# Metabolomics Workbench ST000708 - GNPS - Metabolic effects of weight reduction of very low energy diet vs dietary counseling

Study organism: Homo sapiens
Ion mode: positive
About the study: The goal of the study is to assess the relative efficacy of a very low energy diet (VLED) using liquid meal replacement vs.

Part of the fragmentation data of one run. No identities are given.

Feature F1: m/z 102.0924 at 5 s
102.089: 711 | 60.080: 76 | 60.045: 1000 | 58.066: 24

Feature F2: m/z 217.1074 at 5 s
199.120: 87 | 172.876: 81 | 158.012: 234 | 157.020: 693 | 155.071: 347 | 138.960: 37 | 129.074: 70 | 115.958: 167 | 111.038: 49 | 100.072: 62 | 99.009: 93 | 98.975: 1000 | 57.939: 47 | 56.966: 70

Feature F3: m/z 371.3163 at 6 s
355.084: 354 | 354.338: 236 | 354.207: 177 | 266.998: 460 | 259.193: 386 | 251.095: 198 | 250.972: 1000 | 241.185: 146 | 241.174: 178 | 147.062: 278 | 129.054: 913 | 111.045: 363 | 73.050: 169 | 59.068: 112

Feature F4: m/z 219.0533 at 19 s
219.055: 35 | 203.141: 115 | 201.114: 14 | 201.055: 14 | 187.105: 16 | 161.135: 21 | 159.032: 295 | 158.995: 141 | 142.082: 16 | 133.099: 18 | 119.085: 16 | 98.975: 1000 | 71.953: 18 | 54.988: 51

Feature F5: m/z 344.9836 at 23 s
344.983: 897 | 328.198: 33 | 328.078: 50 | 328.006: 20 | 285.127: 21 | 285.085: 13 | 262.982: 1000 | 180.977: 35 | 104.991: 271

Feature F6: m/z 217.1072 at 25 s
217.107: 1000 | 200.163: 32 | 198.888: 22 | 173.084: 90 | 157.016: 19 | 155.070: 171 | 155.024: 38 | 135.002: 149 | 111.044: 44 | 98.975: 173 | 95.090: 15 | 91.055: 11 | 89.027: 22 | 69.073: 19

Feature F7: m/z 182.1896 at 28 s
182.191: 1000 | 166.990: 63 | 165.096: 23 | 165.051: 34 | 123.089: 38 | 122.066: 25 | 101.111: 37 | 100.114: 31 | 99.088: 54 | 98.977: 41 | 84.084: 58 | 83.100: 32 | 58.067: 28 | 55.058: 67

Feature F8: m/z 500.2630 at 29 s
483.351: 1000 | 440.103: 100 | 387.181: 838 | 374.974: 49 | 319.875: 38 | 291.218: 98 | 267.124: 69 | 233.175: 146 | 175.133: 59 | 147.041: 63 | 121.064: 137 | 117.090: 71 | 105.070: 233 | 59.052: 51

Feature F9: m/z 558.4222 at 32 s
558.422: 1000 | 541.407: 132 | 541.389: 179 | 541.310: 11 | 541.241: 11 | 367.277: 12 | 291.221: 41 | 233.176: 49 | 175.162: 10 | 175.138: 20 | 175.128: 34 | 155.073: 14 | 117.093: 40 | 59.054: 24

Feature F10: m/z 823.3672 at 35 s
823.367: 319 | 437.193: 1000 | 409.160: 289

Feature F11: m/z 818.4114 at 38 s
818.414: 227 | 432.239: 415 | 415.211: 1000 | 413.889: 21 | 404.234: 21 | 404.208: 137 | 397.221: 15 | 387.182: 264 | 281.135: 55 | 267.121: 26 | 147.064: 19 | 135.079: 21 | 119.086: 120 | 105.068: 25

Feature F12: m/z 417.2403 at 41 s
399.930: 45 | 399.221: 27 | 297.130: 23 | 283.139: 54 | 271.982: 44 | 136.082: 58 | 135.081: 77 | 121.092: 207 | 120.089: 630 | 119.086: 1000 | 117.068: 28 | 108.093: 23 | 107.091: 26 | 91.055: 54

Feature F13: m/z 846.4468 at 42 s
846.444: 377 | 706.737: 19 | 432.270: 42 | 432.238: 389 | 415.211: 1000 | 413.907: 11 | 413.887: 13 | 397.220: 20 | 281.137: 38 | 135.084: 17 | 119.083: 104

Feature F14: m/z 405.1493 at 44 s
405.145: 444 | 388.183: 1000 | 345.061: 109 | 345.022: 62 | 322.218: 147 | 282.904: 80 | 268.129: 81 | 267.127: 69 | 256.972: 66 | 241.032: 73 | 225.119: 69 | 121.067: 134 | 106.074: 106 | 105.071: 487

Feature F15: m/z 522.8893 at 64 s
522.892: 1000 | 506.225: 237 | 478.836: 91 | 462.971: 72 | 462.920: 69 | 402.877: 70 | 340.845: 80 | 338.887: 65 | 320.920: 229 | 318.920: 191 | 210.952: 60 | 208.951: 108 | 202.981: 64 | 98.985: 111

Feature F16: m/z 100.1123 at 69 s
100.114: 756 | 83.088: 653 | 82.064: 18 | 59.064: 15 | 58.079: 20 | 58.076: 32 | 58.067: 72 | 58.034: 25 | 58.030: 28 | 55.057: 1000

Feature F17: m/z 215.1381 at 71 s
215.139: 170 | 174.006: 68 | 173.126: 485 | 155.994: 70 | 155.076: 83 | 154.976: 835 | 141.959: 48 | 131.959: 225 | 131.082: 197 | 113.951: 1000 | 112.923: 100 | 89.036: 99 | 71.943: 115 | 69.962: 111

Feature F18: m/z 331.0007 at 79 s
331.002: 1000 | 314.145: 606 | 313.232: 79 | 254.992: 203 | 252.999: 178 | 206.091: 247 | 205.088: 153 | 176.989: 390 | 174.990: 230 | 150.026: 371 | 149.023: 552 | 98.985: 993 | 92.058: 212 | 91.055: 400

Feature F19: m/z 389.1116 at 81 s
389.114: 282 | 372.319: 95 | 371.101: 87 | 355.071: 118 | 306.223: 70 | 297.082: 441 | 281.052: 888 | 266.994: 87 | 265.014: 98 | 223.062: 934 | 207.032: 1000 | 190.998: 86 | 167.051: 72 | 149.044: 309

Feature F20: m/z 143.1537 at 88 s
143.154: 1000 | 125.106: 10 | 102.092: 115 | 101.952: 10 | 101.109: 121 | 97.063: 7 | 84.082: 70 | 60.046: 40 | 59.063: 117

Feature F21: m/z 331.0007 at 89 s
331.001: 889 | 314.147: 586 | 313.233: 103 | 254.992: 236 | 252.997: 248 | 206.087: 165 | 205.078: 131 | 176.988: 504 | 174.991: 220 | 150.026: 269 | 149.021: 588 | 98.984: 1000 | 92.058: 188 | 91.055: 285

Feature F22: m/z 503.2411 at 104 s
503.242: 1000 | 442.946: 14 | 406.368: 53 | 397.161: 39 | 383.192: 32 | 382.973: 17 | 369.165: 42 | 323.220: 35 | 293.100: 24 | 249.116: 33 | 133.065: 38 | 119.085: 192 | 119.048: 38 | 105.069: 166

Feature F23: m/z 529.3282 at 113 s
529.330: 1000 | 499.795: 40 | 492.343: 129 | 492.273: 25 | 490.790: 13 | 445.206: 44 | 433.207: 21 | 429.217: 11 | 327.290: 48 | 316.945: 17 | 240.098: 32 | 184.073: 11 | 162.947: 12 | 104.108: 82

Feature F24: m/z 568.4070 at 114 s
568.406: 121 | 510.355: 1000 | 492.345: 71 | 184.073: 123 | 104.108: 21

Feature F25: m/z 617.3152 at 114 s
617.316: 887 | 604.294: 10 | 587.316: 10 | 587.274: 13 | 556.316: 27 | 555.781: 32 | 532.339: 1000 | 530.631: 24 | 473.264: 342 | 400.252: 10 | 327.298: 13 | 262.087: 13 | 146.985: 11 | 104.108: 24

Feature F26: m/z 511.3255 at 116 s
509.733: 54 | 493.348: 585 | 434.274: 32 | 328.292: 63 | 327.290: 18 | 258.110: 22 | 185.076: 304 | 184.073: 1000 | 166.062: 20 | 124.999: 68 | 105.110: 63 | 104.108: 214 | 86.098: 41

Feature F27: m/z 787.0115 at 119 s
787.007: 195 | 533.339: 64 | 532.336: 1000 | 524.368: 10 | 474.270: 11 | 473.262: 222 | 104.108: 18

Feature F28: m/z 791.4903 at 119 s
791.490: 1000 | 746.360: 15 | 731.246: 38 | 666.358: 14 | 643.239: 26 | 563.285: 40 | 533.337: 19 | 532.353: 21 | 532.338: 18 | 510.351: 176 | 507.251: 16 | 492.343: 59 | 184.071: 43 | 104.107: 61

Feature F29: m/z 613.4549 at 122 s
613.454: 1000 | 611.493: 12 | 583.276: 9 | 581.819: 12 | 551.312: 23 | 540.306: 10 | 533.337: 13 | 532.365: 9 | 532.331: 17 | 531.169: 9 | 530.180: 20 | 512.365: 9 | 473.259: 21 | 104.107: 143

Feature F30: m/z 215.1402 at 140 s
215.136: 165 | 198.132: 56 | 174.007: 94 | 173.128: 369 | 173.093: 38 | 154.976: 803 | 154.932: 67 | 131.961: 131 | 131.082: 195 | 113.951: 1000 | 112.923: 40 | 89.036: 80 | 71.942: 55 | 69.962: 102

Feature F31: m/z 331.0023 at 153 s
331.003: 1000 | 314.149: 603 | 254.995: 176 | 252.993: 290 | 229.929: 74 | 206.089: 99 | 205.080: 66 | 176.988: 305 | 174.993: 194 | 150.025: 298 | 149.022: 370 | 98.984: 964 | 92.057: 117 | 91.055: 256

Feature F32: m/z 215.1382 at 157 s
215.137: 156 | 198.128: 80 | 174.008: 164 | 173.142: 69 | 173.128: 429 | 154.977: 854 | 154.932: 65 | 131.961: 161 | 131.081: 222 | 113.950: 1000 | 112.921: 47 | 89.035: 94 | 71.941: 67 | 69.962: 80

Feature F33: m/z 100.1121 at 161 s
100.114: 1000 | 83.088: 870 | 81.080: 16 | 59.067: 53 | 58.069: 229 | 58.031: 69 | 55.079: 26 | 55.058: 988 | 53.040: 32

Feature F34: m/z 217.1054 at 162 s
217.107: 1000 | 199.027: 81 | 175.981: 115 | 173.084: 95 | 173.073: 149 | 158.941: 164 | 157.018: 256 | 156.929: 199 | 155.067: 84 | 139.025: 165 | 129.069: 115 | 115.959: 150 | 102.091: 102 | 98.976: 781

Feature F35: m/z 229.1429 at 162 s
212.178: 168 | 212.098: 336 | 188.001: 316 | 187.145: 631 | 187.071: 263 | 169.087: 250 | 168.985: 250 | 146.917: 186 | 128.974: 262 | 127.954: 1000 | 127.083: 217 | 113.956: 164 | 95.094: 437 | 83.979: 293

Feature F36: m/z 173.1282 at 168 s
173.128: 551 | 155.068: 99 | 155.013: 81 | 154.977: 788 | 154.932: 87 | 131.960: 137 | 131.081: 619 | 113.949: 1000 | 112.922: 220 | 111.047: 47 | 95.088: 87 | 89.035: 395 | 71.941: 144 | 69.961: 150

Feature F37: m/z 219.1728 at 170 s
219.174: 529 | 203.142: 129 | 202.114: 21 | 161.134: 27 | 159.033: 334 | 158.996: 146 | 145.103: 18 | 133.103: 21 | 121.102: 24 | 99.010: 28 | 98.975: 1000 | 91.056: 21 | 71.955: 25 | 54.989: 64

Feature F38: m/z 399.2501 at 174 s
399.249: 1000 | 381.321: 279 | 354.983: 77 | 338.997: 145 | 338.970: 799 | 299.167: 247 | 294.999: 56 | 278.954: 81 | 269.180: 69 | 256.964: 305 | 234.918: 57 | 214.953: 68 | 199.070: 241 | 111.046: 69

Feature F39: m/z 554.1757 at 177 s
554.176: 260 | 537.150: 84 | 519.139: 49 | 445.120: 25 | 429.093: 17 | 371.101: 1000 | 355.069: 750 | 341.018: 33 | 297.081: 53 | 281.051: 239 | 266.998: 209 | 223.062: 292 | 207.031: 110 | 73.048: 22

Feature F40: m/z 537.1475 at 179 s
520.148: 147 | 519.155: 112 | 504.099: 139 | 416.042: 100 | 371.102: 1000 | 355.070: 955 | 341.028: 88 | 326.966: 66 | 282.055: 221 | 281.050: 447 | 266.996: 261 | 223.060: 251 | 207.029: 79 | 147.066: 89

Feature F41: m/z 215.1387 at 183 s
215.139: 196 | 198.141: 57 | 198.129: 85 | 196.913: 63 | 174.014: 57 | 173.129: 485 | 154.977: 705 | 154.932: 94 | 131.960: 145 | 131.081: 219 | 113.951: 1000 | 112.923: 65 | 89.035: 79 | 69.963: 118

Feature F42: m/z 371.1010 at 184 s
371.100: 420 | 355.106: 40 | 355.067: 1000 | 295.299: 24 | 281.050: 176 | 267.000: 606 | 250.981: 55 | 248.991: 66 | 241.177: 138 | 129.053: 314 | 111.044: 91 | 101.064: 87 | 73.047: 52 | 57.076: 37

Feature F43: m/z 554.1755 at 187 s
554.180: 362 | 537.148: 102 | 519.138: 84 | 503.098: 48 | 494.241: 92 | 494.227: 46 | 371.101: 1000 | 355.069: 930 | 341.012: 61 | 297.077: 77 | 281.051: 222 | 266.997: 202 | 223.062: 273 | 207.029: 99

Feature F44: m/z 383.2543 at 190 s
383.259: 1000 | 341.217: 10 | 323.227: 132 | 323.036: 19 | 309.251: 19 | 309.212: 737 | 282.165: 27 | 213.161: 16 | 201.122: 15 | 109.104: 11 | 81.071: 54 | 67.060: 13 | 67.054: 13

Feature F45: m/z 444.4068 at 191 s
444.409: 81 | 427.387: 56 | 384.254: 206 | 383.255: 30 | 327.209: 21 | 323.231: 28 | 321.282: 21 | 315.188: 21 | 310.212: 1000 | 309.212: 279 | 191.022: 16 | 139.117: 14 | 100.128: 19 | 100.113: 111

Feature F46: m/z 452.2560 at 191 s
452.260: 1000 | 367.307: 192 | 367.276: 720 | 351.311: 469 | 239.159: 62 | 239.148: 31 | 155.072: 25 | 107.968: 198

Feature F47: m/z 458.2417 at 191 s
458.246: 1000 | 440.237: 228 | 398.229: 42 | 398.204: 37 | 342.199: 35 | 327.291: 336 | 324.220: 25 | 324.184: 519 | 322.189: 34 | 322.159: 42 | 205.999: 282 | 169.974: 24 | 157.976: 21 | 145.976: 79

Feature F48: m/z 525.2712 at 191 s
525.271: 469 | 465.251: 1000 | 451.241: 27 | 405.225: 48 | 391.210: 243 | 367.278: 58 | 213.002: 40 | 194.998: 21 | 180.979: 14

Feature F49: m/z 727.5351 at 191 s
667.539: 473 | 667.516: 619 | 667.481: 180 | 667.289: 72 | 653.517: 552 | 653.477: 214 | 635.514: 281 | 635.486: 519 | 555.389: 164 | 443.278: 205 | 443.257: 293 | 401.276: 307 | 383.255: 368 | 309.209: 1000

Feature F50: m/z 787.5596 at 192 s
787.554: 1000 | 727.536: 430 | 695.519: 43 | 653.500: 95 | 635.489: 93 | 443.269: 833 | 401.255: 55 | 383.246: 86 | 309.209: 233

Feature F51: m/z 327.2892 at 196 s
327.290: 1000 | 310.202: 30 | 310.173: 40 | 271.267: 33 | 250.999: 264 | 233.037: 31 | 228.093: 32 | 215.023: 58 | 174.991: 255 | 168.057: 33 | 153.071: 31 | 152.060: 53 | 98.984: 447 | 80.978: 30

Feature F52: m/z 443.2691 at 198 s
443.268: 1000 | 426.326: 25 | 408.261: 102 | 383.262: 31 | 383.247: 143 | 382.990: 25 | 339.006: 75 | 328.280: 38 | 323.221: 87 | 309.209: 831 | 262.911: 34 | 257.000: 44 | 172.943: 38 | 130.930: 28

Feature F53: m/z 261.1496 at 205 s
201.094: 91 | 201.064: 340 | 201.029: 104 | 200.967: 91 | 160.034: 224 | 159.995: 242 | 159.032: 327 | 158.997: 169 | 141.042: 234 | 141.003: 378 | 140.963: 87 | 140.002: 339 | 99.979: 282 | 98.976: 1000

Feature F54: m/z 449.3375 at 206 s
449.340: 1000 | 432.335: 26 | 431.090: 142 | 389.311: 13 | 366.220: 55 | 343.020: 12 | 343.004: 24 | 255.004: 20 | 240.974: 44 | 225.063: 33 | 223.070: 43 | 207.031: 22 | 88.106: 12 | 59.063: 730

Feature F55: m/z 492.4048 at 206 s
492.403: 673 | 475.299: 437 | 475.155: 24 | 419.235: 246 | 411.106: 17 | 391.287: 77 | 363.170: 282 | 325.213: 26 | 307.107: 75 | 251.045: 84 | 149.023: 59 | 102.129: 1000 | 100.112: 21 | 60.083: 28

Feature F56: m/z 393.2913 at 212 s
393.291: 914 | 281.164: 109 | 280.162: 75 | 272.942: 32 | 263.152: 23 | 169.038: 109 | 168.036: 129 | 167.034: 102 | 151.028: 606 | 150.026: 1000 | 149.023: 995 | 113.132: 34 | 71.087: 44 | 57.072: 29

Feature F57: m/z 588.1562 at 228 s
588.157: 440 | 571.135: 155 | 553.120: 201 | 493.080: 259 | 481.082: 124 | 477.052: 1000 | 465.052: 117 | 415.035: 583 | 403.033: 192 | 388.983: 102 | 341.017: 34 | 326.965: 554 | 197.078: 43 | 135.062: 342

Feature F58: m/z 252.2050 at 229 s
252.207: 409 | 235.168: 1000 | 210.159: 171 | 210.130: 36 | 179.107: 133 | 169.097: 38 | 168.113: 184 | 151.086: 69 | 150.027: 86 | 149.022: 71 | 126.066: 103 | 123.045: 48 | 109.042: 43 | 101.061: 83

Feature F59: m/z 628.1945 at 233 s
628.194: 670 | 611.167: 55 | 593.158: 84 | 445.119: 304 | 429.089: 160 | 371.102: 1000 | 355.070: 919 | 341.018: 187 | 297.082: 79 | 281.051: 208 | 266.999: 213 | 241.074: 33 | 223.063: 256 | 207.032: 74

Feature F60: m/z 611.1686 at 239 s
594.147: 145 | 593.169: 145 | 550.845: 124 | 532.842: 137 | 416.028: 141 | 401.981: 139 | 371.103: 699 | 356.074: 541 | 355.069: 1000 | 341.017: 158 | 281.051: 204 | 267.003: 296 | 223.067: 148 | 221.085: 177
